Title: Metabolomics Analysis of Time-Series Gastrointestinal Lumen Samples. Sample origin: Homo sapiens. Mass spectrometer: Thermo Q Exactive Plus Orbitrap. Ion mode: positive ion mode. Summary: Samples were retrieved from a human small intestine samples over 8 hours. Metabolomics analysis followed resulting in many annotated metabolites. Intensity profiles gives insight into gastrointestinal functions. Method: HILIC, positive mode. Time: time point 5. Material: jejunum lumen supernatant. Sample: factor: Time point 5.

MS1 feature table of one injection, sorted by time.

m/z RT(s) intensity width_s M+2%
211.149 376 2.5e5 4 -
337.253 376 1.6e6 3 -
91.054 376 1.6e6 4 -
128.062 376 1.4e6 3 -
120.834 376 1.4e6 4 -
116.828 376 1.2e6 4 -
112.074 376 1.2e6 3 -
141.070 376 1.2e6 3 -
143.086 376 1.1e6 3 -
107.572 376 8.7e5 3 -
157.101 376 7.9e5 3 -
120.836 376 7.8e5 4 -
116.830 376 7.6e5 4 -
145.102 376 6.3e5 4 -
131.086 376 5.7e5 3 -
107.574 376 5.1e5 3 -
171.117 376 5.1e5 3 -
169.102 376 5.0e5 3 -
159.117 376 4.6e5 2 -
117.070 376 4.4e5 3 -
112.325 376 4.1e5 3 -
227.144 376 3.8e5 4 -
121.084 376 3.6e5 3 -
107.823 376 2.5e5 3 -
185.133 376 2.0e5 4 -
112.327 376 1.9e5 3 -
95.086 376 1.9e5 1 -
209.133 377 8.8e5 3 -
142.078 377 8.5e5 4 -
115.054 377 8.5e5 4 -
155.086 377 7.3e5 3 -
112.077 377 7.2e5 3 -
183.117 377 6.5e5 3 -
179.086 377 4.8e5 3 -
153.070 377 3.9e5 3 -
199.149 377 3.5e5 3 -
121.087 377 2.1e5 4 -
103.069 377 2.0e5 4 -
536.326 377 1.5e6 3 -
133.329 377 1.4e6 3 -
105.070 377 1.3e6 3 -
119.086 377 1.1e6 3 -
129.070 377 9.0e5 3 -
133.332 377 7.8e5 2 -
304.177 377 4.7e5 3 -
165.070 377 4.6e5 3 -
319.243 377 3.9e5 4 -
116.062 377 2.2e5 2 -
133.101 377 1.9e5 3 -
574.354 378 4.4e5 2 -
133.580 378 3.7e5 2 -
538.282 378 3.3e5 1 -
167.086 378 3.2e5 4 -
561.358 378 9.0e5 3 -
77.039 379 1.7e6 1 -
214.106 379 4.0e5 24 -
114.092 379 2.4e5 2 -
151.097 380 2.9e5 42 -
497.360 380 2.3e5 5 -
122.097 380 2.0e6 6 -
228.197 380 3.1e5 13 -
61.040 380 2.4e5 25 -
488.299 381 2.1e6 5 7
744.481 381 1.1e6 2 -
163.133 381 9.9e5 35 -
504.273 381 6.7e5 5 -
531.311 381 3.2e5 2 -
214.029 381 2.0e5 2 -
279.171 381 2.0e6 3 -
60.064 381 3.7e5 16 -
483.254 381 2.4e5 2 -
514.362 381 2.1e5 2 -
83.060 381 1.6e6 2 -
265.178 381 6.8e5 17 -
139.084 381 6.2e5 4 -
96.076 381 3.5e5 3 -
243.183 381 2.3e5 1 -
214.071 381 2.3e5 35 -
140.548 381 1.8e5 2 -
141.087 382 1.9e6 3 -
97.084 382 4.5e5 3 -
605.400 382 3.2e5 3 -
318.182 382 2.7e5 2 -
139.634 382 2.0e5 3 -
144.983 382 1.4e6 32 -
263.077 382 1.0e6 7 -
308.135 382 8.1e5 8 -
137.071 382 3.0e5 4 -
142.004 382 2.3e5 5 -
116.082 383 2.5e6 3 -
547.306 383 1.7e6 3 -
83.061 383 1.5e6 2 -
530.280 384 5.1e5 2 -
481.328 384 4.9e5 3 -
388.293 384 4.4e5 10 -
449.338 384 4.2e5 3 -
412.210 384 4.1e5 4 -
375.297 384 3.9e5 3 -
795.549 384 3.7e5 3 -
446.291 384 2.9e5 2 -
